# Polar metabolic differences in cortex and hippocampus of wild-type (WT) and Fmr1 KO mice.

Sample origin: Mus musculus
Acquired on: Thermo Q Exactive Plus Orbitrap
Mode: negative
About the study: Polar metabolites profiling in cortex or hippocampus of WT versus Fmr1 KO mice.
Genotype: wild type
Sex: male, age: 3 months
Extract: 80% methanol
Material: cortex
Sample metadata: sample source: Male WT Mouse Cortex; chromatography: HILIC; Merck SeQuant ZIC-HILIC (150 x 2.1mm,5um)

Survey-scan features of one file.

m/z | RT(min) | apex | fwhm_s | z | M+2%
195.044 | 6.50 | 6.4e4 | 25 | - | -
265.044 | 6.50 | 5.3e4 | 12 | - | -
188.939 | 6.50 | 4.4e4 | 30 | - | -
258.921 | 6.52 | 7.5e4 | 78 | - | -
116.927 | 6.52 | 6.4e4 | 36 | - | -
194.939 | 6.52 | 5.4e4 | 42 | - | -
168.049 | 6.52 | 4.0e4 | 118 | - | -
162.959 | 6.52 | 3.6e4 | 23 | - | -
143.107 | 6.55 | 2.8e5 | 12 | - | -
147.029 | 6.55 | 1.8e5 | 16 | - | -
153.029 | 6.55 | 1.4e5 | 10 | - | -
233.078 | 6.55 | 9.5e4 | 16 | 1 | -
128.071 | 6.55 | 4.7e4 | 23 | - | -
279.099 | 6.55 | 3.4e4 | 23 | - | -
190.071 | 6.57 | 7.0e4 | 20 | - | -
151.018 | 6.57 | 4.3e4 | 9 | - | -
125.096 | 6.57 | 3.9e4 | 41 | - | -
199.097 | 6.57 | 3.8e4 | 85 | - | -
114.055 | 6.60 | 2.7e5 | 9 | - | -
142.998 | 6.60 | 2.5e5 | 19 | - | -
784.151 | 6.60 | 2.1e5 | 33 | 1 | -
159.029 | 6.60 | 1.8e5 | 19 | - | -
204.913 | 6.60 | 4.5e4 | 30 | - | -
206.046 | 6.60 | 3.3e4 | 26 | - | -
115.075 | 6.62 | 2.7e5 | 61 | - | -
121.040 | 6.62 | 1.7e5 | 10 | - | -
391.572 | 6.62 | 8.0e4 | 32 | - | -
325.042 | 6.62 | 7.4e4 | 14 | - | -
455.098 | 6.62 | 7.0e4 | 35 | - | -
194.905 | 6.62 | 4.8e4 | 45 | - | -
124.039 | 6.62 | 4.1e4 | 82 | - | -
144.110 | 6.62 | 3.6e4 | 82 | - | -
228.932 | 6.62 | 3.5e4 | 19 | - | -
96.976 | 6.64 | 1.1e5 | 23 | - | -
213.000 | 6.64 | 6.0e4 | 17 | - | -
114.018 | 6.64 | 4.3e4 | 22 | - | -
100.984 | 6.64 | 4.1e4 | 119 | - | -
139.006 | 6.64 | 3.3e4 | 49 | - | -
152.022 | 6.67 | 1.2e5 | 19 | - | -
122.966 | 6.67 | 4.4e4 | 38 | - | -
155.946 | 6.67 | 4.3e4 | 56 | - | -
108.019 | 6.69 | 1.8e5 | 19 | - | -
140.071 | 6.69 | 6.2e4 | 123 | - | -
151.019 | 6.69 | 5.4e4 | 6 | - | -
256.059 | 6.69 | 4.4e4 | 58 | - | -
308.099 | 6.69 | 3.6e4 | 32 | - | -
121.040 | 6.72 | 1.9e5 | 14 | - | -
101.023 | 6.72 | 1.4e5 | 68 | - | -
103.058 | 6.72 | 4.0e4 | 146 | - | -
151.039 | 6.72 | 3.0e4 | 9 | - | -
456.101 | 6.72 | 5.4e4 | 17 | 1 | -
99.007 | 6.74 | 1.6e5 | 48 | - | -
152.995 | 6.74 | 9.7e4 | 16 | - | -
121.051 | 6.74 | 5.2e4 | 6 | - | -
151.019 | 6.74 | 5.0e4 | 6 | - | -
344.059 | 6.74 | 4.9e4 | 20 | 1 | -
134.035 | 6.74 | 4.2e4 | 7 | - | -
92.024 | 6.74 | 3.7e4 | 9 | - | -
136.050 | 6.74 | 3.3e4 | 7 | - | -
122.035 | 6.74 | 3.2e4 | 7 | - | -
147.029 | 6.76 | 2.3e5 | 13 | 1 | -
145.051 | 6.76 | 1.2e5 | 12 | - | -
131.034 | 6.76 | 6.3e4 | 13 | - | -
372.971 | 6.76 | 5.8e4 | 36 | - | -
130.040 | 6.76 | 5.6e4 | 7 | - | -
918.985 | 6.76 | 3.5e4 | 25 | - | -
294.993 | 6.77 | 7.7e4 | 36 | - | -
117.055 | 6.79 | 3.9e4 | 23 | - | -
215.092 | 6.79 | 3.6e4 | 49 | - | -
305.070 | 6.79 | 3.2e4 | 16 | - | -
150.041 | 6.81 | 8.6e4 | 17 | - | -
110.975 | 6.81 | 3.4e4 | 39 | - | -
137.000 | 6.81 | 3.1e4 | 22 | - | -
165.076 | 6.84 | 2.5e5 | 19 | - | -
85.028 | 6.84 | 2.1e5 | 59 | - | -
304.067 | 6.84 | 1.9e5 | 19 | - | -
347.026 | 6.84 | 5.6e4 | 52 | 1 | -
587.159 | 6.84 | 4.8e4 | 13 | 1 | -
147.066 | 6.84 | 4.7e4 | 12 | - | -
565.177 | 6.86 | 8.9e4 | 14 | 1 | -
196.074 | 6.86 | 6.6e4 | 32 | - | -
219.098 | 6.86 | 5.2e4 | 35 | - | -
283.081 | 6.86 | 4.4e4 | 20 | - | -
77.968 | 6.88 | 7.4e4 | 135 | - | -
236.005 | 6.88 | 6.2e4 | 38 | - | -
187.108 | 6.91 | 6.1e4 | 23 | - | -
174.954 | 6.91 | 6.0e4 | 59 | - | -
156.943 | 6.91 | 3.5e4 | 78 | - | -
507.123 | 6.91 | 3.1e4 | 13 | - | -
336.899 | 6.91 | 4.9e4 | 53 | - | -
210.007 | 6.93 | 2.5e5 | 20 | 1 | -
168.077 | 6.93 | 7.8e4 | 17 | - | -
485.141 | 6.93 | 7.2e4 | 14 | 1 | -
272.089 | 6.93 | 3.1e4 | 33 | - | -
105.018 | 6.96 | 1.4e5 | 9 | - | -
242.041 | 6.96 | 9.4e4 | 18 | - | -
216.099 | 6.96 | 3.5e4 | 19 | - | -
151.039 | 6.96 | 3.1e4 | 6 | - | -
121.040 | 6.98 | 1.7e5 | 17 | - | -
130.040 | 6.98 | 8.1e4 | 7 | - | -
189.076 | 6.98 | 6.5e4 | 26 | - | -
259.130 | 6.98 | 5.1e4 | 30 | - | -
140.985 | 6.98 | 3.9e4 | 37 | - | -
109.039 | 7.00 | 3.0e5 | 9 | - | -
145.051 | 7.00 | 1.5e5 | 9 | - | -
216.087 | 7.00 | 1.4e5 | 20 | - | -
91.029 | 7.00 | 1.3e5 | 9 | - | -
179.055 | 7.00 | 1.1e5 | 22 | - | -
391.155 | 7.00 | 1.0e5 | 16 | - | -
120.056 | 7.00 | 1.0e5 | 10 | - | -
163.061 | 7.00 | 9.3e4 | 10 | - | -
131.035 | 7.00 | 9.0e4 | 9 | - | -
136.050 | 7.00 | 8.9e4 | 9 | - | -
405.105 | 7.00 | 8.5e4 | 13 | - | -
92.024 | 7.00 | 8.4e4 | 9 | - | -
157.051 | 7.00 | 8.3e4 | 10 | - | -
107.049 | 7.00 | 5.8e4 | 110 | - | -
95.024 | 7.00 | 4.9e4 | 6 | - | -
137.035 | 7.00 | 4.6e4 | 7 | - | -
372.094 | 7.00 | 4.4e4 | 16 | - | -
433.194 | 7.00 | 3.3e4 | 35 | - | -
147.029 | 7.03 | 2.9e5 | 16 | - | -
232.924 | 7.03 | 1.3e5 | 41 | - | -
225.055 | 7.03 | 1.0e5 | 26 | 1 | -
399.097 | 7.03 | 8.5e4 | 13 | 1 | 6
173.957 | 7.03 | 8.2e4 | 58 | - | -
218.022 | 7.03 | 7.2e4 | 19 | - | -
138.022 | 7.03 | 5.4e4 | 13 | - | -
302.055 | 7.03 | 4.8e4 | 16 | 1 | -
278.088 | 7.03 | 4.7e4 | 17 | - | -
119.049 | 7.03 | 4.5e4 | 16 | - | -
429.152 | 7.03 | 5.3e4 | 43 | - | -
143.107 | 7.05 | 2.6e5 | 12 | - | -
99.007 | 7.05 | 2.2e5 | 17 | - | -
149.044 | 7.05 | 1.8e5 | 19 | - | -
163.039 | 7.05 | 9.1e4 | 16 | - | -
354.083 | 7.05 | 8.5e4 | 17 | 1 | -
401.157 | 7.05 | 7.6e4 | 16 | - | -
82.040 | 7.05 | 6.6e4 | 19 | - | -
145.061 | 7.05 | 6.3e4 | 32 | - | -
203.092 | 7.05 | 4.8e4 | 27 | - | -
421.079 | 7.05 | 4.1e4 | 13 | - | -
105.018 | 7.08 | 2.0e5 | 12 | - | -
117.018 | 7.08 | 1.7e5 | 91 | - | -
808.120 | 7.08 | 7.4e4 | 35 | - | -
141.066 | 7.08 | 6.2e4 | 17 | - | -
351.074 | 7.08 | 5.1e4 | 17 | 1 | -
372.225 | 7.08 | 5.1e4 | 18 | - | -
300.040 | 7.08 | 4.9e4 | 30 | - | -
308.013 | 7.08 | 4.5e4 | 14 | - | -
199.097 | 7.08 | 3.3e4 | 23 | - | -
170.081 | 7.08 | 3.2e4 | 48 | - | -
124.987 | 7.08 | 3.0e4 | 32 | - | -
121.028 | 7.10 | 3.1e5 | 29 | - | -
196.028 | 7.10 | 2.0e5 | 32 | - | -
166.017 | 7.10 | 1.2e5 | 35 | - | -
403.556 | 7.10 | 1.1e5 | 31 | 2 | -
363.154 | 7.10 | 5.1e4 | 13 | - | -
133.991 | 7.10 | 4.4e4 | 77 | - | -
277.087 | 7.10 | 3.6e4 | 17 | - | -
326.062 | 7.10 | 3.5e4 | 14 | 1 | -
544.229 | 7.10 | 3.0e4 | 13 | - | -
333.012 | 7.10 | 6.1e4 | 15 | 1 | -
147.029 | 7.12 | 3.1e5 | 23 | - | -
341.172 | 7.12 | 1.6e5 | 15 | 1 | -
71.012 | 7.12 | 1.2e5 | 55 | - | -
304.080 | 7.12 | 4.8e4 | 14 | - | -
254.698 | 7.12 | 4.6e4 | 14 | 3 | -
228.099 | 7.12 | 4.0e4 | 19 | - | -
392.168 | 7.12 | 3.4e4 | 24 | - | -
116.070 | 7.15 | 3.1e5 | 4 | - | -
132.056 | 7.15 | 2.3e5 | 7 | - | -
348.087 | 7.15 | 2.2e5 | 22 | 1 | 3
83.024 | 7.15 | 1.8e5 | 7 | - | -
145.051 | 7.15 | 1.7e5 | 4 | - | -
159.077 | 7.15 | 1.3e5 | 16 | - | -
92.024 | 7.15 | 1.0e5 | 7 | - | -
121.051 | 7.15 | 1.0e5 | 6 | - | -
118.040 | 7.15 | 9.8e4 | 6 | - | -
131.035 | 7.15 | 9.0e4 | 7 | - | -
150.066 | 7.15 | 8.9e4 | 6 | - | -
148.051 | 7.15 | 8.8e4 | 6 | - | -
136.050 | 7.15 | 8.8e4 | 6 | - | -
130.040 | 7.15 | 8.3e4 | 6 | - | -
105.045 | 7.15 | 7.0e4 | 7 | - | -
175.061 | 7.15 | 6.0e4 | 9 | - | -
186.078 | 7.15 | 4.9e4 | 6 | - | -
144.001 | 7.15 | 3.7e4 | 29 | - | -
190.072 | 7.15 | 3.4e4 | 16 | - | -
115.075 | 7.17 | 2.8e5 | 52 | - | -
189.040 | 7.17 | 1.2e5 | 20 | - | -
283.069 | 7.17 | 9.2e4 | 16 | 1 | -
90.970 | 7.17 | 9.0e4 | 75 | - | -
205.082 | 7.17 | 7.8e4 | 23 | - | -
124.006 | 7.17 | 3.7e4 | 36 | - | -
175.072 | 7.20 | 1.3e5 | 23 | - | -
145.051 | 7.20 | 1.2e5 | 4 | - | -
116.070 | 7.22 | 3.0e5 | 9 | - | -
182.996 | 7.22 | 1.8e5 | 32 | - | -
295.084 | 7.22 | 6.7e4 | 14 | 1 | -
